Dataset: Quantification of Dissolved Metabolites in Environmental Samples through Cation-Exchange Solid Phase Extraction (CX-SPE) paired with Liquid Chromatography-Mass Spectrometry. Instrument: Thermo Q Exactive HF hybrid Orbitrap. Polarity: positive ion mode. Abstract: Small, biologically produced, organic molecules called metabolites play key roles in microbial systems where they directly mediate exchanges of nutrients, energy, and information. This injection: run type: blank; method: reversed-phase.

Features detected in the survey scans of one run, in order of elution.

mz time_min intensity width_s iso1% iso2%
487.152 7.73 1.5e5 2 - -
287.071 7.73 1.4e5 2 - -
343.090 7.73 1.4e5 4 - -
425.097 7.73 1.3e5 2 - -
170.027 7.73 1.3e5 4 - -
119.062 7.73 1.2e5 4 - -
617.666 7.73 1.2e5 2 - -
462.154 7.73 1.1e5 2 - -
384.040 7.73 1.0e5 4 - -
255.116 7.73 1.0e5 2 - -
239.074 7.73 9.7e4 6 - -
204.138 7.73 9.6e4 6 - -
159.560 7.73 9.5e4 5 - -
288.071 7.73 8.3e4 2 - -
183.989 7.73 8.3e4 10 - -
331.037 7.73 7.9e4 4 - -
214.320 7.73 7.8e4 3 - -
261.563 7.73 7.8e4 2 - -
397.085 7.73 7.6e4 5 - -
199.053 7.73 3.6e5 3 - -
362.113 7.73 3.0e5 3 38 -
237.091 7.73 2.3e5 2 - -
254.574 7.73 2.2e5 3 32 -
201.043 7.73 1.8e5 2 - -
724.207 7.73 1.8e5 3 - -
180.573 7.73 1.7e5 5 - -
197.046 7.73 1.5e5 4 - -
296.038 7.73 1.4e5 4 - -
233.081 7.73 1.4e5 5 - -
355.613 7.73 1.2e5 3 - -
324.033 7.73 1.2e5 4 - -
246.058 7.73 1.2e5 4 - -
371.070 7.73 1.2e5 5 - -
371.085 7.73 1.2e5 4 - -
382.043 7.73 1.0e5 4 - -
189.065 7.74 3.9e5 5 - -
189.561 7.74 2.9e5 5 - -
222.482 7.74 2.0e5 4 - -
329.040 7.74 2.0e5 5 - -
353.629 7.74 1.0e5 2 - -
255.011 7.74 8.6e4 5 - -
202.043 7.74 8.3e4 5 - -
372.063 7.74 2.3e5 6 - -
255.065 7.74 1.8e5 3 - -
283.006 7.74 1.4e5 5 - -
445.108 7.74 1.4e5 2 - -
180.544 7.74 1.3e5 5 - -
228.062 7.74 1.2e5 7 - -
184.540 7.74 1.1e5 3 - -
502.100 7.74 9.5e4 4 - -
341.016 7.74 9.5e4 5 - -
192.057 7.74 8.7e4 4 - -
152.042 7.74 7.8e4 4 - -
253.118 7.75 4.9e5 3 20 -
160.030 7.75 4.3e5 6 - -
110.522 7.75 2.7e5 2 - -
200.045 7.75 2.0e5 5 - -
190.560 7.75 1.3e5 5 - -
318.555 7.75 1.2e5 4 - -
255.138 7.75 1.2e5 3 - -
231.102 7.75 1.9e5 5 - -
177.127 7.75 9.5e4 4 - -
208.097 7.75 8.7e4 3 - -
287.164 7.75 8.7e4 10 - -
254.118 7.75 8.7e4 3 - -
295.227 7.75 7.8e4 3 - -
249.185 7.76 2.1e5 3 - -
348.275 7.76 1.6e5 4 - -
355.100 7.76 1.0e5 3 - -
253.041 7.76 9.3e4 6 - -
203.107 7.76 4.9e5 4 15 -
251.107 7.76 1.3e5 2 - -
251.147 7.76 1.2e5 3 - -
297.112 7.76 1.1e5 3 - -
229.063 7.76 9.2e4 2 - -
221.117 7.77 1.9e5 6 - -
279.102 7.77 1.1e5 3 - -
350.175 7.77 1.0e5 6 - -
225.058 7.77 1.0e5 3 - -
187.112 7.77 1.4e5 4 - -
275.072 7.77 1.1e5 3 - -
194.552 7.77 9.7e4 3 - -
209.557 7.78 2.8e5 3 40 -
277.155 7.78 1.4e5 3 - -
180.039 7.79 4.4e5 3 22 -
298.144 7.79 3.5e5 3 18 -
189.044 7.79 2.5e5 3 26 -
239.586 7.79 1.6e5 2 - -
208.079 7.79 1.6e5 4 - -
239.070 7.79 1.2e5 3 - -
200.552 7.79 1.2e5 2 - -
382.060 7.79 1.2e5 3 - -
253.086 7.79 3.5e5 6 - -
315.149 7.80 1.1e5 12 - -
280.191 7.80 9.7e4 4 - -
217.122 7.81 4.3e5 6 15 -
235.133 7.81 4.0e5 3 14 -
245.117 7.81 3.1e5 5 - -
258.207 7.81 8.7e4 2 - -
124.041 7.82 1.2e5 9 - -
289.180 7.82 9.9e4 13 - -
235.075 7.82 8.4e4 5 - -
217.162 7.82 2.1e5 38 - -
329.139 7.82 1.0e5 4 - -
243.174 7.82 8.3e4 3 - -
194.154 7.83 2.3e5 7 - -
261.185 7.83 1.9e5 4 22 -
110.522 7.83 4.9e5 380 - -
270.152 7.83 3.2e5 9 16 -
194.066 7.84 1.4e5 3 - -
268.064 7.85 1.3e5 13 - -
241.123 7.85 8.1e4 3 - -
232.170 7.85 1.7e5 4 - -
225.091 7.86 4.8e5 3 22 -
217.089 7.86 1.6e5 34 - -
225.055 7.86 1.3e5 3 - -
236.201 7.86 9.7e4 4 - -
412.122 7.87 1.4e5 3 - -
395.095 7.87 1.3e5 3 - -
265.104 7.89 9.1e4 3 - -
272.186 7.90 3.9e5 3 17 -
300.217 7.90 2.4e5 3 18 -
195.138 7.90 1.5e5 5 - -
208.596 7.90 1.2e5 3 - -
260.201 7.91 4.1e5 4 18 -
211.115 7.91 2.2e5 4 - -
235.169 7.91 1.5e5 4 - -
242.121 7.91 2.3e5 9 - -
222.565 7.91 2.2e5 3 31 -
237.091 7.91 1.6e5 3 - -
299.128 7.91 9.1e4 10 - -
300.123 7.92 1.8e5 3 - -
124.041 7.92 1.2e5 14 - -
247.133 7.93 3.3e5 4 14 -
172.170 7.93 2.9e5 3 - -
241.089 7.93 1.7e5 3 - -
182.009 7.93 8.8e4 4 - -
186.185 7.93 1.7e5 4 - -
315.138 7.93 1.2e5 3 - -
364.191 7.93 9.5e4 6 - -
147.044 7.93 8.7e4 3 - -
201.550 7.93 8.0e4 5 - -
285.127 7.93 7.6e4 5 - -
111.021 7.94 4.6e5 305 - -
287.106 7.94 1.4e5 3 - -
282.113 7.95 1.8e5 3 - -
289.249 7.95 1.5e5 6 - -
266.173 7.95 1.2e5 6 - -
446.110 7.95 9.9e4 2 - -
439.122 7.95 7.7e4 3 - -
189.127 7.96 2.0e5 4 - -
267.102 7.96 1.7e5 5 - -
323.204 7.96 1.3e5 3 - -
331.133 7.96 1.2e5 5 - -
261.112 7.96 2.2e5 4 - -
198.185 7.96 9.6e4 7 - -
228.136 7.97 1.0e5 3 - -
130.086 7.97 1.3e5 3 - -
281.117 7.97 1.0e5 4 - -
269.147 7.98 5.2e5 3 - -
292.223 7.98 3.3e5 3 17 -
225.543 7.98 2.0e5 3 20 -
384.181 7.98 9.7e4 5 - -
306.026 7.98 9.4e4 6 - -
226.217 7.98 7.9e4 26 - -
255.138 7.99 1.4e5 3 23 -
231.159 7.99 1.1e5 2 - -
188.563 7.99 4.6e5 3 - -
237.149 8.00 8.3e4 4 - -
223.097 8.00 5.0e5 13 14 -
268.154 8.00 1.2e5 5 - -
245.079 8.01 2.3e5 6 15 -
261.185 8.01 2.2e5 3 - -
225.058 8.01 1.3e5 3 - -
190.050 8.01 1.4e5 6 - -
241.089 8.02 9.5e4 3 - -
192.565 8.02 9.1e4 6 - -
179.107 8.03 4.4e5 3 13 -
223.075 8.03 2.1e5 3 15 -
421.049 8.03 1.6e5 9 25 40
439.122 8.03 1.5e5 2 - -
241.086 8.03 1.3e5 4 - -
178.058 8.03 7.7e4 8 - -
237.131 8.03 1.6e5 13 - -
188.564 8.04 4.2e5 3 - -
261.058 8.04 2.9e5 3 13 -
467.153 8.04 1.7e5 4 31 -
247.169 8.04 1.1e5 6 - -
484.180 8.04 1.0e5 3 - -
287.092 8.04 9.1e4 3 - -
98.513 8.04 3.6e5 254 - -
306.116 8.04 3.1e5 3 20 -
278.085 8.04 2.2e5 3 22 -
283.040 8.05 1.8e5 3 - -
177.127 8.05 1.4e5 4 - -
267.102 8.06 2.9e5 3 18 -
239.107 8.06 1.7e5 3 - -
187.546 8.06 1.6e5 5 - -
190.541 8.06 2.5e5 3 19 -
203.060 8.06 1.9e5 3 19 -
249.091 8.06 1.8e5 3 24 -
221.096 8.06 1.1e5 3 - -
219.048 8.06 1.0e5 3 - -
229.122 8.07 2.4e5 4 - -
225.091 8.08 1.3e5 10 - -
271.097 8.08 8.6e4 5 - -
276.196 8.09 2.8e5 3 18 -
252.244 8.09 1.7e5 10 - -
258.185 8.09 9.6e4 3 - -
279.105 8.09 9.0e4 5 - -
253.086 8.09 1.4e5 4 - -
207.560 8.09 9.2e4 3 - -
187.047 8.09 8.3e4 3 - -
235.075 8.10 1.3e5 3 - -
255.138 8.10 1.3e5 3 - -
219.138 8.10 2.9e5 4 16 -
223.163 8.10 9.3e4 53 - -
331.191 8.10 9.2e4 5 - -
478.151 8.11 8.3e4 4 - -
255.102 8.12 4.7e5 3 20 -
153.033 8.12 9.4e4 258 - -
231.065 8.12 8.3e4 3 - -
271.133 8.13 3.0e5 3 17 -
225.543 8.13 1.4e5 3 - -
212.581 8.13 9.3e4 3 - -
245.117 8.14 4.6e5 3 15 -
278.175 8.14 2.1e5 4 - -
275.128 8.15 2.9e5 4 22 -
220.597 8.15 1.8e5 3 - -
208.170 8.15 1.0e5 4 - -
263.128 8.16 1.8e5 4 - -
285.149 8.16 1.2e5 4 - -
279.159 8.16 1.5e5 4 - -
175.112 8.16 1.3e5 5 - -
181.090 8.17 1.4e5 25 - -
124.041 8.17 1.2e5 8 - -
315.149 8.17 9.3e4 12 - -
267.138 8.17 2.4e5 4 20 -
239.164 8.18 2.9e5 4 14 -
201.091 8.18 1.3e5 6 - -
284.222 8.18 1.2e5 3 - -
237.131 8.19 1.7e5 4 - -
433.147 8.19 1.7e5 4 21 -
256.191 8.19 1.5e5 3 - -
191.107 8.19 3.8e5 4 12 -
275.164 8.19 1.7e5 4 - -
468.184 8.19 1.6e5 4 25 -
187.546 8.20 1.6e5 4 - -
284.128 8.21 1.5e5 5 - -
266.212 8.21 1.5e5 3 - -
257.081 8.21 1.3e5 4 - -
350.142 8.21 1.3e5 5 - -
305.175 8.21 1.3e5 4 - -
440.153 8.22 1.7e5 3 26 -
221.084 8.22 9.8e4 3 - -
200.570 8.22 9.7e4 3 - -
279.102 8.23 3.8e5 3 18 -
251.107 8.23 1.6e5 3 - -
297.112 8.23 4.2e5 3 24 -
229.573 8.23 1.2e5 3 - -
239.110 8.24 1.0e5 4 - -
243.138 8.24 9.4e4 24 - -
272.186 8.25 7.9e4 4 - -
323.204 8.25 1.9e5 4 30 -
187.112 8.26 8.2e4 3 - -
233.154 8.26 1.5e5 5 20 -
124.041 8.26 1.4e5 5 - -
331.154 8.26 8.9e4 8 - -
235.169 8.27 1.7e5 5 - -
223.112 8.28 2.0e5 3 13 -
448.249 8.28 8.1e4 4 - -
188.564 8.29 4.2e5 14 - -
209.096 8.29 3.2e5 3 17 -
319.133 8.30 2.8e5 4 19 -
231.138 8.30 1.3e5 16 - -
316.155 8.30 2.6e5 3 25 -
300.160 8.30 1.3e5 4 - -
257.168 8.30 1.1e5 15 - -
277.084 8.30 8.5e4 3 - -
241.162 8.31 1.0e5 3 - -
208.568 8.31 2.0e5 3 26 -
188.055 8.31 1.7e5 3 29 -
272.128 8.31 1.2e5 3 - -
195.994 8.31 9.9e4 492 - -
189.091 8.32 1.8e5 4 - -
421.049 8.32 8.6e4 5 - -
245.154 8.32 8.2e4 6 - -
261.112 8.32 1.3e5 4 - -
124.041 8.32 1.2e5 6 - -
225.543 8.32 8.3e4 2 - -
188.563 8.33 3.9e5 3 - -
281.117 8.33 1.7e5 3 - -
460.195 8.33 8.7e4 11 - -
341.244 8.33 8.3e4 8 - -
301.144 8.34 1.4e5 6 - -
243.102 8.34 1.3e5 4 - -
251.147 8.34 8.8e4 4 - -
247.097 8.36 7.9e4 5 - -
412.067 8.36 7.8e4 6 - -
188.563 8.37 3.9e5 3 - -
440.153 8.37 2.4e5 3 32 -
420.166 8.37 1.4e5 6 - -
423.126 8.37 1.4e5 2 23 -
392.134 8.38 2.9e5 5 - -
275.164 8.39 2.8e5 6 21 -
233.117 8.39 2.7e5 5 19 -
397.090 8.39 9.6e4 6 - -
192.583 8.39 9.0e4 3 - -
280.137 8.39 9.8e4 3 - -
208.558 8.40 1.5e5 2 30 -
299.143 8.40 1.4e5 3 - -
261.092 8.40 1.4e5 3 - -
364.089 8.40 1.2e5 3 - -
221.085 8.40 8.8e4 3 - -
180.059 8.40 7.8e4 3 - -
188.563 8.40 3.8e5 3 - -
305.117 8.40 2.5e5 3 23 -
265.180 8.40 1.3e5 4 - -
272.128 8.40 1.2e5 3 - -
323.128 8.40 8.2e4 3 - -
251.074 8.41 3.3e5 3 15 -
281.081 8.41 8.3e4 4 - -
179.107 8.41 2.4e5 3 14 -
211.169 8.41 9.9e4 9 - -
263.147 8.43 1.0e5 3 - -
315.159 8.43 8.5e4 6 - -
241.086 8.43 8.4e4 20 - -
229.199 8.44 2.8e5 9 - -
255.105 8.44 2.1e5 3 - -
193.159 8.44 9.7e4 9 - -
305.175 8.45 1.7e5 3 25 -
322.202 8.45 1.3e5 3 25 -
285.112 8.45 1.2e5 5 - -
175.148 8.45 7.7e4 8 - -
203.060 8.45 1.7e5 3 29 -
252.244 8.45 1.3e5 11 - -
273.254 8.46 3.1e5 9 20 -
188.563 8.46 3.5e5 2 - -
250.178 8.46 2.6e5 9 14 -
314.175 8.46 2.6e5 3 23 -
291.099 8.46 1.8e5 2 - -
215.576 8.46 1.5e5 3 - -
195.062 8.46 9.2e4 3 - -
285.149 8.47 1.4e5 3 - -
293.121 8.47 8.5e4 4 - -
245.117 8.47 2.2e5 4 18 -
211.076 8.48 5.0e5 3 14 -
319.133 8.48 9.9e4 6 - -
253.086 8.49 1.1e5 4 - -
201.128 8.50 1.5e5 3 - -
281.117 8.50 1.7e5 6 23 -
447.347 8.51 1.2e5 2 - -
105.034 8.51 1.6e5 3 - -
297.112 8.51 1.5e5 5 17 -
275.074 8.51 8.0e4 3 - -
188.055 8.52 1.9e5 3 24 -
208.568 8.52 1.5e5 5 20 -
331.133 8.52 1.1e5 5 32 -
412.176 8.52 8.5e4 4 - -
124.041 8.52 1.3e5 19 - -
221.117 8.52 9.4e4 3 - -
188.564 8.53 4.2e5 3 - -
172.170 8.53 3.4e5 3 - -
191.107 8.55 2.8e5 7 13 -
201.560 8.56 9.0e4 7 - -
259.076 8.57 8.1e4 3 - -
284.041 8.58 3.4e5 12 13 10
311.186 8.59 3.3e5 4 18 -
376.270 8.59 2.2e5 5 22 -
295.227 8.60 1.7e5 6 19 -
247.133 8.60 1.6e5 4 - -
287.164 8.60 1.2e5 4 - -
279.102 8.61 1.4e5 4 - -
277.217 8.61 1.1e5 5 - -
217.122 8.61 1.7e5 6 - -
271.003 8.61 1.3e5 8 - -
273.149 8.62 1.2e5 24 - -
295.097 8.62 7.9e4 5 - -
259.133 8.63 2.5e5 6 17 -
369.145 8.63 1.1e5 3 - -
188.564 8.63 4.3e5 11 - -
167.999 8.64 1.0e5 227 - -
450.140 8.65 2.8e5 4 24 -
301.144 8.65 1.0e5 4 - -
478.171 8.66 1.5e5 6 - -
142.034 8.66 1.4e5 195 - -
278.212 8.67 9.5e4 3 - -
211.169 8.68 1.0e5 3 - -
209.069 8.69 4.6e5 1 - -
297.112 8.69 1.2e5 6 - -
124.042 8.70 1.0e5 2 - -
281.175 8.70 9.1e4 4 - -
219.607 8.70 9.1e4 3 - -
327.123 8.70 8.6e4 5 - -
111.541 8.70 2.8e5 79 - -
197.060 8.71 3.2e5 3 26 -
209.060 8.71 2.4e5 3 - -
294.596 8.71 1.5e5 3 - -
318.110 8.71 1.4e5 2 - -
183.081 8.71 1.3e5 4 - -
